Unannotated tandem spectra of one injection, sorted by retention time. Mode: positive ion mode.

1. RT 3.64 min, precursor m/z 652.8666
{"mz_values": [409.201, 508.273, 583.323, 381.206, 169.112, 342.171, 455.260, 116.042, 310.128, 584.325, 227.086, 410.204, 509.277, 480.277, 226.102, 427.264, 607.344, 197.109, 245.108, 292.117, 296.184, 120.053, 382.208, 456.263, 472.288, 70.030, 555.327, 242.135, 86.064, 268.188, 343.174, 358.203, 217.116, 486.269, 608.345, 101.041],
 "intensity_values": [999, 725, 690, 577, 551, 436, 431, 391, 381, 254, 248, 241, 218, 217, 204, 187, 186, 178, 176, 163, 156, 147, 144, 140, 136, 133, 126, 115, 111, 103, 97, 96, 95, 93, 79, 75]}

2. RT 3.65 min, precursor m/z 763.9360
{"mz_values": [360.183, 707.393, 707.894, 263.125, 361.186, 183.128, 211.126, 763.935, 708.396, 189.067, 70.030, 708.897, 86.064, 126.028, 382.166, 264.128, 308.184, 658.865, 195.093, 212.129, 362.189, 184.132, 659.364],
 "intensity_values": [999, 450, 395, 323, 263, 235, 224, 222, 218, 81, 71, 70, 56, 53, 52, 47, 45, 43, 40, 39, 38, 31, 31]}

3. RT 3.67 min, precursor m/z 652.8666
{"mz_values": [409.202, 583.323, 508.274, 169.112, 381.206, 455.261, 342.172, 116.042, 310.128, 227.086, 584.325, 410.204, 245.102, 226.101, 480.277, 509.277, 120.053, 70.030, 427.265, 197.108, 86.064, 607.344, 296.183, 472.286, 292.117, 217.115, 456.264, 382.208, 555.329, 358.202, 486.269, 242.134, 343.173, 244.113, 395.258, 84.012],
 "intensity_values": [999, 738, 708, 647, 614, 531, 519, 510, 410, 321, 303, 291, 265, 264, 259, 258, 248, 226, 196, 194, 178, 174, 168, 166, 165, 145, 145, 141, 141, 125, 109, 109, 106, 104, 104, 95]}

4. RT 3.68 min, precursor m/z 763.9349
{"mz_values": [189.067, 360.183, 707.392, 707.894, 263.125, 361.186, 211.126, 183.128, 708.393, 763.936, 86.064, 229.138, 70.030, 120.054, 227.086, 188.082, 708.896, 190.070, 737.424, 308.185, 86.028, 171.055, 601.332, 382.168, 421.275, 583.320, 126.028, 264.130, 197.109, 195.095, 284.112, 761.372, 439.286, 169.111, 155.057, 460.254],
 "intensity_values": [999, 961, 408, 403, 331, 245, 241, 240, 223, 201, 164, 118, 95, 86, 82, 80, 76, 69, 63, 61, 60, 59, 58, 57, 56, 55, 51, 49, 48, 47, 46, 45, 44, 44, 41, 39]}

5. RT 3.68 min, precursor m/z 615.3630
{"mz_values": [116.042, 342.171, 583.322, 455.259, 227.085, 120.053, 70.030, 427.264, 226.102, 245.112, 211.126, 584.327, 86.064, 183.128, 195.093, 217.116, 169.112, 343.175, 472.289, 308.185, 197.109, 456.263, 537.303, 358.203, 101.041, 314.175, 409.239, 296.183, 126.028, 242.134, 72.046, 486.267, 367.204, 84.012, 555.329, 167.097],
 "intensity_values": [999, 899, 893, 681, 523, 491, 433, 429, 417, 410, 364, 361, 355, 353, 338, 310, 306, 287, 280, 273, 267, 248, 230, 226, 197, 195, 193, 179, 177, 172, 170, 164, 162, 151, 146, 145]}

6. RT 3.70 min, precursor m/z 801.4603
{"mz_values": [437.197, 169.112, 409.201, 342.230, 338.125, 211.125, 550.286, 183.129, 438.201, 197.109, 343.232, 410.205, 607.309, 189.067, 70.030, 551.289, 681.419, 681.921, 799.488, 339.128, 170.115, 711.395, 310.202, 86.064, 583.355, 212.129, 615.872, 583.858, 608.312, 367.227, 522.290, 404.722, 439.203, 245.170, 461.265, 643.381],
 "intensity_values": [999, 697, 585, 573, 548, 330, 312, 304, 259, 156, 155, 147, 146, 119, 119, 106, 104, 102, 100, 96, 84, 75, 73, 71, 68, 64, 59, 58, 57, 56, 55, 54, 50, 50, 49, 48]}

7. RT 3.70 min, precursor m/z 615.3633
{"mz_values": [342.172, 116.042, 583.322, 455.261, 120.053, 227.086, 245.112, 70.030, 217.117, 183.128, 226.101, 584.325, 86.064, 427.266, 211.127, 195.093, 472.288, 169.111, 343.175, 409.236, 308.185, 456.262, 197.109, 101.040, 314.176, 486.268, 242.133, 537.300, 296.185, 126.029, 358.204, 555.328, 167.096, 72.046, 84.012, 541.297],
 "intensity_values": [999, 921, 773, 605, 545, 482, 476, 419, 363, 354, 347, 334, 330, 328, 322, 304, 303, 250, 250, 229, 225, 225, 221, 220, 193, 191, 183, 180, 176, 171, 170, 166, 163, 161, 152, 134]}

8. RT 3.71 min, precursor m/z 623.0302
{"mz_values": [540.004, 623.032, 477.986, 558.016, 475.989, 393.963, 455.983, 413.970, 415.966, 331.945, 541.008, 289.932, 351.952, 457.978, 329.950, 189.068, 290.915, 269.923, 333.941, 353.944, 373.956, 395.960, 391.967, 291.926, 287.935, 311.935, 274.918, 70.031, 478.981, 183.129, 125.966],
 "intensity_values": [999, 881, 385, 312, 227, 226, 210, 162, 144, 135, 98, 76, 74, 58, 52, 51, 50, 49, 49, 47, 46, 45, 44, 44, 43, 41, 39, 38, 38, 36, 35]}

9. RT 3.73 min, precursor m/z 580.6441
{"mz_values": [169.111, 86.064, 70.030, 231.154, 424.206, 118.059, 195.057, 167.059, 197.110, 500.283, 338.126, 241.066, 213.069, 183.129, 84.012],
 "intensity_values": [999, 651, 445, 391, 381, 280, 280, 250, 226, 210, 206, 186, 181, 146, 144]}

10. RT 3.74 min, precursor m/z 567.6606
{"mz_values": [169.112, 338.125, 437.198, 409.202, 231.154, 197.109, 86.064, 70.030, 510.799, 183.128, 511.302, 118.059, 404.719, 170.115, 438.201, 550.285, 241.067, 410.204, 461.264, 339.128, 211.126, 195.057, 559.327, 496.802, 310.202, 405.222, 213.070, 559.831, 167.060, 511.804, 447.267, 461.766, 410.247, 388.736, 155.058, 390.722],
 "intensity_values": [999, 434, 393, 352, 321, 296, 284, 212, 209, 162, 157, 156, 124, 118, 113, 109, 97, 95, 94, 92, 89, 86, 85, 83, 79, 72, 67, 66, 64, 60, 60, 54, 54, 53, 52, 51]}

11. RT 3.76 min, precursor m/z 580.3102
{"mz_values": [169.112, 86.064, 70.030, 231.153, 424.206, 118.059, 195.057, 500.282, 197.109, 167.059, 338.124, 213.070, 500.952, 84.012, 170.115, 241.067],
 "intensity_values": [999, 713, 497, 446, 342, 337, 300, 279, 230, 225, 221, 200, 188, 169, 165, 149]}

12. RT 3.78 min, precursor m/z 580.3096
{"mz_values": [169.111, 86.064, 70.030, 231.154, 118.059, 197.109, 195.057, 167.059, 424.207, 183.129, 478.230, 500.282, 213.068, 338.127, 241.066, 120.052, 499.240, 84.012],
 "intensity_values": [999, 812, 560, 422, 314, 310, 306, 305, 280, 217, 213, 208, 206, 200, 170, 169, 161, 143]}

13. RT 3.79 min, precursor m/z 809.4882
{"mz_values": [473.272, 474.275, 376.215, 342.172, 475.277, 360.184, 751.438, 245.113, 572.343, 638.351, 279.157, 573.348, 217.117],
 "intensity_values": [999, 321, 119, 70, 59, 57, 51, 47, 44, 42, 33, 33, 30]}

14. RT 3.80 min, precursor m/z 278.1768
{"mz_values": [191.065, 233.116, 218.091, 117.042, 105.041, 205.082, 91.023, 155.062, 179.064, 203.067, 204.074, 178.056, 192.071, 278.177, 129.043, 193.080, 115.026, 217.083, 219.095, 141.045, 234.119, 84.048, 190.057, 206.086, 103.024, 118.046, 153.046, 231.100, 156.066, 180.067, 207.098, 106.044, 128.035, 92.026, 202.058],
 "intensity_values": [999, 674, 658, 597, 553, 488, 441, 390, 357, 333, 324, 299, 267, 265, 235, 160, 134, 125, 97, 93, 90, 72, 70, 62, 56, 48, 47, 46, 42, 41, 41, 35, 35, 35, 32]}

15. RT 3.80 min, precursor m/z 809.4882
{"mz_values": [473.272, 474.275, 376.215, 360.183, 342.171, 475.278, 245.113, 751.439, 572.342, 638.354, 279.157, 120.053, 217.116, 573.347],
 "intensity_values": [999, 325, 117, 71, 69, 57, 51, 48, 45, 41, 33, 32, 31, 31]}

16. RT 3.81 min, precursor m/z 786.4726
{"mz_values": [231.153, 441.302, 211.126, 183.128, 86.064, 393.243, 421.237, 478.263, 552.318, 324.218, 280.153, 70.030, 566.315, 189.067, 360.182, 442.306, 614.844, 615.346, 566.821, 473.271, 232.156, 209.075, 479.264, 229.137, 671.892, 263.125, 552.818, 308.149, 422.243, 671.388, 683.401, 185.144, 394.244, 120.053, 615.849, 754.892],
 "intensity_values": [999, 620, 592, 542, 530, 519, 372, 358, 280, 280, 279, 276, 248, 242, 241, 226, 214, 196, 184, 180, 160, 151, 149, 146, 144, 144, 140, 137, 132, 130, 130, 122, 118, 112, 112, 103]}

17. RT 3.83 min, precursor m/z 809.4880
{"mz_values": [473.272, 474.275, 376.215, 360.184, 342.171, 751.439, 475.278, 245.112, 572.342, 638.353, 120.053, 217.116, 279.158, 573.348, 752.441],
 "intensity_values": [999, 320, 115, 77, 69, 55, 55, 53, 44, 38, 35, 35, 35, 34, 30]}

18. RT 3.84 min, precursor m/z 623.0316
{"mz_values": [540.004, 623.032, 477.985, 558.015, 393.964, 475.990, 455.983, 413.970, 415.966, 331.944, 351.951, 541.006, 289.931, 189.066, 457.979, 329.947, 287.934, 373.956, 333.938, 353.947, 269.924, 290.915, 291.926, 125.965, 478.983, 395.961],
 "intensity_values": [999, 873, 414, 346, 248, 217, 207, 142, 125, 121, 95, 95, 73, 54, 52, 47, 46, 45, 43, 43, 43, 42, 41, 41, 41, 37]}

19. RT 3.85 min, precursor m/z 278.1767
{"mz_values": [191.065, 218.091, 117.042, 105.040, 205.083, 233.116, 91.023, 155.062, 203.066, 179.064, 204.073, 178.057, 129.043, 192.071, 278.176, 115.026, 193.080, 217.083, 141.045, 234.118, 206.087, 219.095, 84.048, 190.057, 153.046, 118.045, 231.101, 103.024, 156.065, 207.097, 128.036, 106.044, 92.026, 130.047, 216.075, 165.046],
 "intensity_values": [999, 685, 619, 588, 569, 551, 517, 396, 361, 356, 343, 340, 271, 265, 238, 157, 148, 130, 120, 95, 77, 76, 76, 75, 65, 62, 60, 55, 51, 50, 49, 48, 38, 35, 34, 32]}

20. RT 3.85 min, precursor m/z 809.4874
{"mz_values": [473.271, 474.273, 376.215, 342.172, 360.183, 475.279, 245.113, 120.053, 572.344, 751.436, 638.350, 279.158, 217.114, 573.346, 211.125, 377.216],
 "intensity_values": [999, 316, 123, 81, 80, 65, 55, 51, 48, 47, 41, 39, 39, 34, 34, 30]}

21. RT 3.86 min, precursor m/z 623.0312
{"mz_values": [540.003, 623.031, 477.985, 558.015, 393.964, 475.989, 455.982, 413.970, 415.966, 331.944, 541.006, 351.952, 289.930, 189.067, 457.979, 395.959, 287.934, 290.914, 373.956, 353.947, 269.922, 125.965, 329.947, 291.926, 478.982],
 "intensity_values": [999, 932, 384, 332, 224, 223, 201, 151, 136, 124, 94, 93, 71, 64, 59, 51, 48, 46, 45, 43, 42, 42, 40, 40, 40]}

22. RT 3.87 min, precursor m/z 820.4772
{"mz_values": [473.271, 189.067, 764.436, 763.933, 211.126, 183.128, 764.939, 360.181, 474.272, 171.054, 263.125, 820.475, 120.053, 70.030, 495.253, 229.138, 376.211, 86.065, 765.440, 715.909, 127.061, 129.076, 155.059, 226.102, 244.114, 308.184, 245.110, 184.130, 190.070, 475.274, 199.088, 528.284, 207.093, 115.060, 342.169, 421.274],
 "intensity_values": [999, 749, 630, 568, 411, 365, 351, 240, 227, 218, 197, 190, 179, 163, 158, 145, 144, 141, 134, 118, 105, 96, 93, 90, 87, 86, 84, 81, 80, 75, 72, 69, 67, 65, 65, 65]}

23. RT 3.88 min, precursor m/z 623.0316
{"mz_values": [540.003, 623.031, 477.985, 558.015, 393.963, 475.990, 455.982, 413.970, 415.966, 331.944, 351.952, 541.006, 289.931, 457.977, 287.934, 269.923, 189.066, 290.915, 373.956, 329.947, 353.946, 291.927, 333.939, 395.959, 478.983, 125.964, 349.955, 309.941, 311.937],
 "intensity_values": [999, 811, 381, 341, 248, 235, 203, 164, 150, 143, 102, 99, 79, 59, 54, 53, 53, 51, 50, 50, 49, 46, 46, 43, 38, 38, 37, 36, 33]}

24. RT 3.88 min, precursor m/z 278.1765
{"mz_values": [191.065, 233.115, 218.091, 205.082, 105.040, 117.042, 91.023, 179.065, 178.057, 204.074, 155.062, 203.067, 278.176, 192.071, 129.044, 193.081, 115.024, 217.082, 84.048, 251.066, 219.097, 234.119, 118.044, 190.057, 206.083, 141.044, 148.989, 207.099, 233.055, 128.036, 231.099, 130.974, 180.065, 120.053, 103.024, 156.065],
 "intensity_values": [999, 765, 705, 675, 632, 592, 509, 406, 363, 332, 330, 288, 252, 227, 221, 198, 150, 135, 115, 99, 95, 95, 94, 94, 83, 81, 76, 72, 67, 67, 65, 61, 44, 43, 43, 34]}

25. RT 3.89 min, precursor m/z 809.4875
{"mz_values": [473.272, 474.274, 360.184, 376.215, 189.067, 342.171, 263.123, 120.054, 86.064, 806.452, 217.116, 475.274, 155.057, 572.345, 197.109, 211.125, 183.129, 751.438, 171.053, 226.101, 638.348, 805.969, 195.091, 129.076, 70.031, 361.183, 136.050, 229.137, 264.128, 752.436, 377.214, 169.109, 226.139, 245.114],
 "intensity_values": [999, 283, 122, 120, 104, 83, 82, 79, 73, 72, 60, 56, 55, 54, 52, 51, 50, 50, 46, 45, 44, 40, 38, 37, 36, 36, 36, 34, 32, 31, 31, 31, 30, 30]}

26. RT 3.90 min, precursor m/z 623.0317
{"mz_values": [540.004, 623.031, 477.985, 558.015, 393.963, 475.989, 455.982, 413.971, 331.944, 415.966, 351.951, 541.005, 289.930, 457.978, 353.945, 290.914, 269.924, 373.957, 291.927, 287.935, 329.947, 125.965, 333.940, 391.967, 311.936, 395.958, 478.984, 559.016, 352.935],
 "intensity_values": [999, 870, 399, 328, 255, 248, 210, 161, 139, 130, 105, 94, 72, 69, 55, 52, 51, 48, 47, 44, 44, 42, 41, 41, 40, 40, 38, 36, 36]}

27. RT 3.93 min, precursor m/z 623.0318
{"mz_values": [540.003, 623.031, 477.985, 558.015, 475.990, 393.963, 455.982, 413.970, 415.966, 331.943, 351.950, 541.006, 289.930, 457.979, 290.915, 269.922, 329.946, 287.935, 395.960, 373.955, 125.964, 353.946, 291.927, 333.940, 311.936, 559.017, 352.936, 478.982],
 "intensity_values": [999, 862, 402, 333, 258, 235, 211, 164, 147, 139, 105, 96, 77, 65, 58, 55, 52, 48, 47, 46, 45, 44, 43, 43, 41, 35, 35, 34]}

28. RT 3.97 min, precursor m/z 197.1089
{"mz_values": [154.050, 70.030, 124.084, 98.030, 169.111, 153.042, 141.112, 197.110, 72.046, 111.999, 132.932, 124.991, 98.942, 155.055, 100.045, 116.959, 136.995, 150.944, 69.020, 137.045, 130.973, 71.035, 180.083, 99.035, 125.087, 106.980, 110.045, 147.000],
 "intensity_values": [999, 450, 447, 377, 310, 254, 222, 222, 196, 136, 109, 102, 102, 90, 89, 87, 79, 78, 67, 64, 64, 63, 57, 57, 57, 54, 54, 54]}

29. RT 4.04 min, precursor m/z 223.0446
{"mz_values": [208.993, 190.981, 207.013, 191.981, 169.012, 196.957, 209.991, 151.001, 210.988, 208.012, 192.980, 148.986, 73.013, 112.961, 130.975, 194.971, 214.967, 116.956, 164.963],
 "intensity_values": [999, 675, 639, 127, 113, 108, 93, 88, 84, 79, 71, 61, 46, 39, 37, 34, 34, 33, 32]}

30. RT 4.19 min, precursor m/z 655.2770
{"mz_values": [655.277, 596.262, 171.055, 120.053, 70.031, 86.064, 127.059, 360.185, 155.058, 130.974, 129.077, 110.042, 136.051, 148.990, 263.124, 597.267, 169.112, 143.094, 115.059, 226.101, 143.056, 245.099, 156.059, 242.098, 150.980, 207.093, 328.134, 226.145, 279.123, 181.076, 84.049, 244.111, 186.105, 212.089, 284.150, 454.194],
 "intensity_values": [999, 36, 23, 23, 21, 18, 18, 17, 17, 14, 13, 13, 12, 12, 11, 11, 10, 10, 10, 9, 9, 9, 9, 8, 8, 8, 8, 7, 7, 7, 7, 7, 6, 6, 6, 6]}

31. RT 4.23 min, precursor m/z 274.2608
{"mz_values": [274.260, 256.250, 88.044, 106.057, 70.031, 102.061, 257.253, 130.976, 110.041, 117.041, 191.064, 204.075, 212.219, 84.048, 132.056],
 "intensity_values": [999, 210, 109, 94, 62, 45, 36, 35, 31, 30, 29, 22, 22, 21, 18]}

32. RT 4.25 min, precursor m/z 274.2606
{"mz_values": [274.259, 256.249, 88.043, 106.057, 230.232, 105.041, 102.063, 130.976, 235.150, 191.063, 91.023, 211.123, 205.083, 148.987, 218.091, 70.031, 212.221, 233.112, 110.044, 117.038],
 "intensity_values": [999, 249, 131, 108, 86, 80, 74, 65, 49, 45, 40, 39, 39, 35, 35, 34, 30, 29, 28, 26]}

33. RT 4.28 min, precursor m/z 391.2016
{"mz_values": [391.201, 389.209, 130.975, 70.030, 110.041, 167.092, 129.076, 136.048, 148.986, 113.027, 127.058, 177.031, 122.045, 137.080, 211.121, 86.027, 84.047],
 "intensity_values": [999, 132, 98, 68, 58, 51, 46, 42, 41, 39, 38, 38, 37, 37, 37, 36, 36]}

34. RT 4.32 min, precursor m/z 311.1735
{"mz_values": [209.098, 191.086, 153.031, 210.103, 111.016, 237.096, 181.102, 163.090, 135.019, 181.027, 154.034, 148.989, 309.125, 83.016, 130.977],
 "intensity_values": [999, 239, 180, 168, 147, 140, 102, 73, 60, 51, 40, 38, 36, 33, 31]}

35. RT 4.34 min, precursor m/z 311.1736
{"mz_values": [209.098, 237.094, 153.032, 191.085, 163.090, 210.104, 181.099, 111.016, 98.946, 309.119, 135.016, 130.976, 121.074, 160.067],
 "intensity_values": [999, 175, 164, 145, 108, 97, 86, 66, 53, 42, 41, 38, 33, 30]}

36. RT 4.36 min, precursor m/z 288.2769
{"mz_values": [288.276, 106.057, 88.044, 112.962, 167.004, 113.031, 148.988, 135.055, 86.028, 136.026, 111.049],
 "intensity_values": [999, 453, 366, 83, 75, 61, 60, 58, 57, 51, 49]}

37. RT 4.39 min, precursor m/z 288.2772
{"mz_values": [288.276, 88.044, 106.057, 110.044, 70.031, 148.986, 130.977, 174.996],
 "intensity_values": [999, 278, 223, 118, 79, 66, 63, 55]}

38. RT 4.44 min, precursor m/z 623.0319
{"mz_values": [540.004, 623.031, 477.985, 558.015, 393.963, 475.989, 455.982, 413.970, 331.944, 415.966, 351.951, 541.006, 289.931, 457.980, 269.924, 353.946, 291.926, 287.935, 373.956, 290.914, 311.935, 125.964, 329.948, 395.960, 391.968, 333.940, 559.019],
 "intensity_values": [999, 809, 389, 331, 254, 248, 212, 162, 149, 140, 96, 90, 80, 68, 53, 52, 52, 49, 47, 46, 43, 43, 41, 40, 40, 35, 33]}

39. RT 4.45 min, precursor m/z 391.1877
{"mz_values": [374.183, 391.187, 359.158, 335.121, 211.060, 375.187, 360.162, 227.057, 129.077, 195.065, 110.043, 154.991, 205.019, 120.053, 376.188, 130.976, 319.123, 86.027, 318.117, 195.031, 151.052, 181.046, 197.107, 389.222, 336.132, 148.990, 84.012, 84.046, 112.964],
 "intensity_values": [999, 989, 446, 315, 244, 215, 174, 90, 89, 71, 69, 67, 64, 59, 58, 55, 53, 53, 53, 52, 50, 49, 48, 48, 46, 45, 43, 42, 42]}

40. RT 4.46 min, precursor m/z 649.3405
{"mz_values": [649.339, 129.076, 171.053, 189.067, 143.057, 86.064, 120.054, 70.031, 155.056, 169.115, 240.158, 211.127, 230.094, 226.100, 190.072, 171.098, 226.140, 195.091, 465.732, 186.102, 182.074, 391.251, 645.301, 148.991, 647.256],
 "intensity_values": [999, 207, 116, 81, 77, 73, 67, 63, 57, 57, 55, 54, 53, 49, 45, 43, 42, 37, 35, 35, 34, 34, 34, 33, 33]}

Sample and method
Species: Propionibacterium sp.
Instrument: impact HD
Sample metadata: setting: human skin isolate; medium: TSB; extract: SPE HLB, 100% MeOH elution; material: culture extract of skin isolate
Project: Human Skin Microbiome Isolates
